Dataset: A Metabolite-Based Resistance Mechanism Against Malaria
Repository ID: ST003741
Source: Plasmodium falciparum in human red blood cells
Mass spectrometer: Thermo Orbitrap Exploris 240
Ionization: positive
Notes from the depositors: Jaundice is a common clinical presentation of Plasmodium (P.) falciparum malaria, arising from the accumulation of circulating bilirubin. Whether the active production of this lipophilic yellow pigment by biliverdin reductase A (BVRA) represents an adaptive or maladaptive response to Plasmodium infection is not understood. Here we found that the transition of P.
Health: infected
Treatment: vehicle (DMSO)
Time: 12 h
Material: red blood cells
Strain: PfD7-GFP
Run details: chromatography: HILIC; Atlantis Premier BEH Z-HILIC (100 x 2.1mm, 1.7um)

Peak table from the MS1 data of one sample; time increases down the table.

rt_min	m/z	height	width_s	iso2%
15.51	894.5253	1.2e5	18	-
15.51	779.2439	1.1e5	8	-
15.51	765.4042	1.0e5	9	-
15.52	840.7762	2.5e5	11	-
15.52	794.7881	1.9e5	7	-
15.52	896.5255	1.9e5	10	-
15.52	795.6308	1.7e5	16	-
15.52	891.3523	1.7e5	13	-
15.52	800.3662	1.6e5	24	-
15.52	760.0479	1.2e5	6	-
15.52	796.6834	1.2e5	21	-
15.52	848.3291	1.2e5	14	-
15.52	839.6097	9.1e4	5	-
15.52	61.0395	7.8e4	142	-
15.54	721.0484	2.5e5	5	-
15.54	723.1436	2.0e5	8	-
15.54	799.7872	1.8e5	9	-
15.54	756.9502	1.5e5	14	-
15.54	838.5528	1.5e5	18	-
15.54	760.2978	1.5e5	11	-
15.54	885.4660	1.3e5	8	-
15.54	757.7512	1.3e5	11	-
15.54	802.4194	1.2e5	15	-
15.54	796.5771	1.0e5	8	-
15.54	802.0479	1.0e5	15	-
15.54	754.9006	8.7e4	7	-
15.54	850.6136	7.2e4	7	-
15.55	799.7373	1.4e5	15	-
15.55	887.2312	1.3e5	12	-
15.55	886.5262	1.0e5	10	-
15.57	837.8864	1.7e5	13	-
15.57	857.8688	1.7e5	6	-
15.57	846.6070	1.6e5	17	-
15.57	885.6331	1.5e5	7	-
15.57	839.8325	1.2e5	6	-
15.57	758.6992	1.1e5	6	-
15.58	794.1549	1.8e5	11	-
15.58	893.7609	1.4e5	14	-
15.58	805.7902	1.0e5	8	-
15.60	841.8888	2.7e5	6	-
15.60	893.8774	1.7e5	29	-
15.60	794.6836	1.7e5	6	-
15.60	688.5469	1.4e5	10	-
15.60	894.4665	1.2e5	10	-
15.60	839.2757	1.0e5	18	-
15.62	846.1643	1.4e5	17	-
15.62	889.4673	1.3e5	12	-
15.62	897.5815	1.3e5	13	-
15.63	321.6997	3.8e5	8	-
15.63	844.8860	2.5e5	10	-
15.63	798.6841	2.1e5	6	-
15.63	798.6317	2.0e5	14	-
15.63	756.5490	1.7e5	13	-
15.63	798.9461	1.5e5	7	-
15.63	795.5782	1.4e5	8	-
15.63	794.9470	1.2e5	14	-
15.63	882.4080	8.1e4	9	-
15.65	892.8787	2.5e5	10	-
15.65	896.4669	2.4e5	16	-
15.65	892.7620	2.2e5	26	-
15.65	795.1028	1.7e5	9	-
15.65	802.3673	1.7e5	4	-
15.65	758.6510	1.5e5	6	-
15.65	889.5860	1.4e5	15	-
15.65	845.2211	1.2e5	13	-
15.65	795.9454	1.2e5	12	-
15.65	798.7871	1.1e5	7	-
15.65	642.3925	8.8e4	5	-
15.66	298.1868	3.9e5	8	-
15.66	756.4997	2.5e5	13	-
15.66	797.8427	2.0e5	8	-
15.66	799.9446	2.0e5	21	-
15.66	837.3863	1.9e5	7	-
15.66	759.1003	1.6e5	6	-
15.66	758.8506	1.5e5	9	-
15.66	836.9976	9.2e4	6	-
15.68	837.9971	2.0e5	29	-
15.68	887.3488	1.8e5	16	-
15.69	846.8298	1.9e5	6	-
15.69	487.2125	1.4e5	5	-
15.71	800.3137	2.4e5	11	-
15.71	758.5006	1.9e5	37	-
15.71	846.7195	1.8e5	27	-
15.71	890.2330	1.6e5	6	-
15.71	891.5286	1.6e5	7	-
15.71	839.2218	1.2e5	17	-
15.71	837.3298	1.1e5	11	-
15.72	841.9981	2.0e5	6	-
15.72	839.9438	1.8e5	22	-
15.72	760.1485	1.6e5	11	-
15.72	887.1126	1.5e5	8	-
15.72	759.1498	1.4e5	7	-
15.72	836.4405	1.4e5	6	-
15.72	795.5262	1.2e5	6	-
15.72	886.3485	1.0e5	7	-
15.74	893.5876	2.4e5	12	-
15.74	894.3493	2.3e5	37	-
15.74	796.0523	2.0e5	5	-
15.74	794.0507	1.3e5	9	-
15.74	848.8301	1.1e5	12	-
15.74	800.6842	1.1e5	5	-
15.74	657.1225	9.4e4	5	-
15.74	890.1754	9.3e4	7	-
15.75	796.3156	3.8e5	29	-
15.75	723.3832	2.8e5	11	-
15.75	843.0001	2.1e5	19	-
15.75	889.0572	1.8e5	20	-
15.75	837.9426	1.8e5	10	-
15.75	838.3863	1.7e5	7	-
15.77	721.0959	4.2e5	12	-
15.77	846.7740	3.6e5	18	-
15.77	896.6453	3.2e5	11	-
15.77	798.1578	3.0e5	9	-
15.77	857.1677	3.0e5	18	-
15.77	794.9986	2.9e5	12	-
15.77	844.8312	2.7e5	13	-
15.77	800.4194	2.3e5	7	-
15.77	797.6332	2.2e5	13	-
15.77	844.2188	2.0e5	18	-
15.77	839.3322	2.0e5	10	-
15.77	850.1691	1.9e5	29	-
15.77	888.8206	1.6e5	16	-
15.77	896.5835	1.4e5	7	-
15.78	891.3544	4.3e5	7	-
15.78	841.8336	4.2e5	7	-
15.78	798.5252	4.0e5	9	-
15.78	889.9391	4.0e5	8	-
15.78	838.7765	3.6e5	11	-
15.78	892.9983	3.4e5	16	-
15.78	850.3359	3.2e5	13	-
15.78	887.2321	3.0e5	16	-
15.78	887.1729	2.8e5	19	-
15.78	838.4977	2.6e5	8	-
15.78	889.5270	2.5e5	33	-
15.78	846.5528	2.4e5	17	-
15.78	794.5773	2.3e5	11	-
15.78	846.0626	2.0e5	10	-
15.78	794.2091	1.9e5	15	-
15.78	885.7426	1.9e5	18	-
15.78	885.6348	1.9e5	10	-
15.78	805.6873	1.8e5	22	-
15.78	796.6828	1.8e5	15	-
15.78	845.4400	1.7e5	9	-
15.78	93.5007	1.4e5	58	-
15.80	779.5176	5.5e5	15	-
15.80	840.5547	5.4e5	11	-
15.80	721.1920	4.8e5	10	-
15.80	890.3518	4.5e5	10	-
15.80	779.4262	4.4e5	7	-
15.80	893.4706	4.0e5	5	-
15.80	842.5545	3.9e5	14	-
15.80	799.6326	3.8e5	19	-
15.80	721.1439	3.8e5	10	-
15.80	890.1161	3.5e5	12	-
15.80	797.8950	3.2e5	21	-
15.80	850.3914	2.7e5	17	-
15.80	688.5020	2.6e5	8	-
15.80	887.4083	2.5e5	22	-
15.80	887.8790	2.3e5	11	-
15.80	759.7009	2.3e5	22	-
15.80	670.0758	2.2e5	13	-
15.80	795.4230	2.2e5	6	-
15.80	800.1561	2.1e5	19	-
15.80	98.9744	1.7e5	17	-
15.80	666.0695	1.4e5	10	-
15.80	98.9614	1.3e5	19	-
15.80	846.4951	1.2e5	8	-
15.81	779.6998	5.4e5	11	-
15.81	840.3880	5.4e5	11	-
15.81	840.9442	4.8e5	15	-
15.81	798.2631	4.8e5	9	-
15.81	893.5274	4.7e5	5	-
15.81	891.2360	4.5e5	18	-
15.81	889.8803	4.5e5	11	-
15.81	794.8936	3.8e5	7	-
15.81	857.6690	3.7e5	24	-
15.81	888.7036	3.6e5	6	-
15.81	838.2202	3.5e5	14	-
15.81	307.0827	3.3e5	7	-
15.81	503.3180	3.2e5	7	-
15.81	779.8818	2.9e5	7	-
15.81	723.3354	2.8e5	20	-
15.81	894.2901	2.6e5	22	-
15.81	756.3493	2.4e5	14	-
15.81	799.7369	2.4e5	30	-
15.81	758.7512	2.3e5	10	-
15.81	857.8701	2.3e5	7	-
15.81	798.8415	2.3e5	8	-
15.81	796.4738	1.9e5	19	-
15.81	477.2504	1.9e5	9	-
15.81	68.2406	1.9e5	7	-
15.81	723.4305	1.9e5	7	-
15.81	98.9679	1.7e5	19	-
15.81	98.9810	1.6e5	14	-
15.81	98.9875	1.4e5	8	-
15.81	651.1143	1.3e5	10	-
15.81	88.5797	1.2e5	74	-
15.81	203.2226	1.1e5	19	-
15.83	893.2350	5.4e5	19	-
15.83	888.0558	3.8e5	12	-
